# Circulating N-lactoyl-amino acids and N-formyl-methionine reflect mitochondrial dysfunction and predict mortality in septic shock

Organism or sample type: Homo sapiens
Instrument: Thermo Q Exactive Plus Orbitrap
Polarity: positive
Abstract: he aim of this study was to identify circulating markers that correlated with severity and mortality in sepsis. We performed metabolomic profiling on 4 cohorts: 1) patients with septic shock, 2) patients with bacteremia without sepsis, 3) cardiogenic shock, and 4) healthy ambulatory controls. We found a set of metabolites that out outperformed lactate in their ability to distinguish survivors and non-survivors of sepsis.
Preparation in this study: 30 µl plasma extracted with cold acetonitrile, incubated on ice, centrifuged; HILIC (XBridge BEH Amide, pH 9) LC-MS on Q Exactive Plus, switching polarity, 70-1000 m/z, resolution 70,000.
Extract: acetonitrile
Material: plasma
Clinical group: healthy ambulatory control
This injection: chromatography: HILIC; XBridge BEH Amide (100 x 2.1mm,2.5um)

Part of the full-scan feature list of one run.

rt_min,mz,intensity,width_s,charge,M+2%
13.40,214.032,8.6e4,180,-,-
13.49,288.196,3.7e4,122,-,-
13.51,215.016,2.7e5,147,1,-
13.51,347.017,1.6e5,122,1,-
13.53,176.961,1.6e5,114,-,-
13.53,368.999,7.8e4,130,-,-
13.53,81.070,5.2e4,107,-,-
13.53,276.921,4.9e4,186,-,-
13.66,84.044,5.0e5,161,-,-
13.73,139.050,4.4e4,190,-,-
13.73,127.039,3.3e4,94,-,-
13.73,254.939,2.7e4,177,-,-
13.75,230.990,3.7e4,48,-,-
13.75,145.061,2.5e4,122,-,-
13.79,84.044,4.9e5,5,-,-
13.82,111.080,2.5e4,115,-,-
13.84,136.076,7.1e4,164,-,-
13.84,138.055,3.0e4,304,-,-
13.84,173.985,3.0e4,38,-,-
13.84,572.235,2.4e4,41,-,-
13.86,168.998,6.9e4,61,-,-
13.86,115.075,3.0e4,90,-,-
13.88,101.060,4.0e4,106,-,-
13.90,141.091,3.0e4,120,-,-
13.90,261.088,3.0e4,82,-,-
13.90,197.001,2.9e4,40,-,-
13.90,133.061,2.9e4,48,-,-
13.90,125.060,2.7e4,104,-,-
13.93,84.044,5.0e5,12,-,-
13.93,214.090,2.6e5,100,-,-
13.93,161.024,2.0e5,66,-,-
13.93,119.086,1.8e5,131,-,-
13.93,155.974,1.2e5,41,-,-
13.93,224.965,8.9e4,65,-,-
13.93,180.087,8.0e4,149,-,-
13.93,131.118,6.0e4,224,-,-
13.93,286.968,4.0e4,102,-,-
13.93,190.107,3.0e4,203,-,-
13.93,128.045,2.8e4,155,-,-
13.95,210.988,5.7e4,74,-,-
13.97,159.113,6.2e4,431,-,-
13.97,118.050,6.0e4,112,-,-
13.97,99.044,4.1e4,104,-,-
13.99,254.975,2.3e5,74,-,-
13.99,274.932,1.1e5,74,-,-
13.99,290.905,6.9e4,73,-,-
13.99,106.068,6.1e4,172,-,-
13.99,127.075,3.9e4,25,-,-
13.99,145.050,3.8e4,99,-,-
13.99,143.070,3.2e4,91,-,-
14.02,263.056,1.1e5,122,-,-
14.02,209.990,7.7e4,74,-,-
14.02,88.039,5.5e4,104,-,-
14.02,85.028,4.7e4,106,-,-
14.02,96.995,3.0e4,63,-,-
14.02,256.973,2.9e4,69,-,-
14.08,190.980,2.5e4,67,-,-
14.10,84.044,5.1e5,25,1,-
14.10,104.071,2.5e5,431,-,-
14.10,88.058,1.9e5,115,-,-
14.10,126.055,1.2e5,180,-,-
14.10,124.039,1.2e5,251,-,-
14.10,430.161,9.3e4,132,-,-
14.10,240.000,7.8e4,79,1,-
14.10,122.060,7.8e4,119,-,-
14.10,152.071,6.8e4,262,-,-
14.10,113.060,4.3e4,103,-,-
14.10,316.978,4.0e4,85,-,-
14.10,154.061,3.5e4,259,-,-
14.10,112.039,3.3e4,136,-,-
14.10,155.081,3.0e4,288,-,-
14.10,165.055,2.8e4,9,-,-
14.10,90.037,2.7e4,106,-,-
14.13,318.939,1.8e5,36,1,9
14.13,100.039,9.4e4,215,-,-
14.13,199.009,8.0e4,70,-,-
14.13,317.172,7.6e4,8,-,-
14.13,174.972,7.2e4,52,-,-
14.13,240.998,5.9e4,82,-,-
14.13,167.037,5.1e4,37,-,-
14.13,501.198,4.9e4,95,-,-
14.13,137.132,4.3e4,100,-,-
14.13,312.987,4.0e4,22,-,-
14.13,100.051,3.7e4,168,-,-
14.13,79.021,3.6e4,130,-,-
14.13,279.030,2.9e4,90,-,-
14.13,528.198,2.6e4,53,-,-
14.15,295.190,1.4e5,7,-,-
14.15,313.983,1.4e5,38,1,11
14.15,250.988,5.8e4,15,-,-
14.15,317.942,4.4e4,37,-,-
14.15,127.075,4.3e4,32,-,-
14.15,333.146,4.3e4,8,-,-
14.15,247.040,4.1e4,61,-,-
14.15,97.065,4.0e4,132,-,-
14.17,231.066,2.5e5,41,1,-
14.17,189.058,1.5e5,33,-,-
14.17,191.073,1.5e5,54,-,-
14.17,165.021,9.1e4,37,-,-
14.17,243.134,7.6e4,83,-,-
14.17,259.061,7.0e4,57,-,-
14.17,261.076,6.0e4,76,-,-
14.17,382.200,4.6e4,73,-,-
14.17,457.161,4.0e4,79,-,-
14.17,245.024,3.7e4,67,-,-
14.17,409.200,3.7e4,47,-,-
14.17,334.912,2.5e4,50,-,-
14.17,312.964,2.4e4,30,-,-
14.19,194.118,3.2e5,17,1,-
14.19,229.050,3.1e5,36,1,-
14.19,334.137,4.9e4,70,-,-
14.19,271.227,4.1e4,5,-,-
14.19,338.163,3.4e4,57,-,-
14.19,222.112,2.7e4,20,-,-
14.21,155.070,6.4e4,84,-,-
14.24,134.118,1.0e5,38,-,-
14.24,299.258,5.5e4,5,-,-
14.24,185.081,5.4e4,15,-,-
14.24,192.088,4.0e4,16,-,-
14.24,321.240,3.3e4,5,-,-
14.26,172.133,1.1e5,9,-,-
14.26,217.107,1.0e5,20,-,-
14.26,109.101,5.8e4,21,-,-
14.26,263.038,5.6e4,92,-,-
14.26,288.004,5.0e4,38,-,-
14.26,186.149,5.0e4,8,-,-
14.26,95.086,4.9e4,99,-,-
14.26,197.988,4.0e4,40,-,-
14.26,155.107,4.0e4,33,-,-
14.26,226.107,3.4e4,90,-,-
14.26,123.080,2.8e4,13,-,-
14.26,234.134,2.6e4,21,-,-
14.28,114.091,4.7e5,121,-,-
14.28,122.071,1.6e5,13,-,-
14.28,339.264,1.2e5,7,-,-
14.28,126.066,8.6e4,26,-,-
14.28,108.056,5.4e4,16,-,-
14.28,223.063,3.4e4,21,-,-
14.28,161.082,3.2e4,14,-,-
14.28,161.096,2.9e4,5,-,-
14.28,159.067,2.8e4,12,-,-
14.28,124.051,2.5e4,61,-,-
14.30,120.056,2.1e5,15,-,-
14.30,316.188,1.5e5,8,-,-
14.30,281.048,1.5e5,79,-,-
14.30,327.008,1.4e5,8,-,-
14.30,329.005,1.2e5,8,-,-
14.30,128.107,8.9e4,211,-,-
14.30,214.180,8.4e4,8,-,-
14.30,200.164,6.6e4,8,-,-
14.30,294.206,5.7e4,7,-,-
14.30,173.082,5.6e4,12,-,-
14.30,220.133,5.3e4,8,-,-
14.30,149.082,5.1e4,15,-,-
14.30,199.169,4.7e4,26,-,-
14.30,332.162,4.6e4,8,-,-
14.30,331.002,4.5e4,7,-,-
14.30,135.067,4.0e4,17,-,-
14.30,98.984,4.0e4,8,-,-
14.30,297.022,3.9e4,91,-,-
14.30,227.175,3.2e4,13,-,-
14.30,177.055,3.0e4,9,-,-
14.30,234.185,2.8e4,7,-,-
14.30,213.160,2.8e4,82,-,-
14.30,239.128,2.7e4,7,-,-
14.30,177.077,2.6e4,16,-,-
14.30,149.060,2.6e4,13,-,-
14.30,139.075,2.5e4,137,-,-
14.30,139.087,2.5e4,113,-,-
14.32,228.196,2.3e5,9,1,-
14.32,174.077,8.4e4,12,-,-
14.32,143.118,7.7e4,12,-,-
14.32,399.250,6.6e4,8,-,-
14.32,137.071,6.5e4,20,-,-
14.32,158.154,5.4e4,11,-,-
14.32,473.265,5.0e4,8,-,-
14.32,163.075,4.8e4,8,-,-
14.32,304.248,2.8e4,13,-,-
14.32,163.098,2.6e4,16,-,-
14.32,337.061,2.4e4,34,-,-
14.32,211.169,2.4e4,11,-,-
14.35,149.023,4.2e5,13,1,-
14.35,279.159,1.6e5,11,1,-
14.35,415.211,1.0e5,9,1,-
14.35,134.071,1.0e5,16,-,-
14.35,288.253,9.0e4,9,1,-
14.35,432.238,7.0e4,8,1,-
14.35,258.243,5.2e4,9,-,-
14.35,148.087,3.8e4,14,-,-
14.35,179.118,3.8e4,12,-,-
14.35,107.070,2.7e4,99,-,-
14.37,290.269,6.5e5,8,1,-
14.37,313.143,4.0e5,13,1,-
14.37,91.054,1.8e5,18,-,-
14.37,205.086,1.3e5,12,-,-
14.37,262.238,9.7e4,8,-,-
14.37,228.232,5.4e4,45,-,-
14.37,358.201,4.1e4,9,-,-
14.37,353.266,2.9e4,8,-,-
14.37,146.071,2.7e4,12,-,-
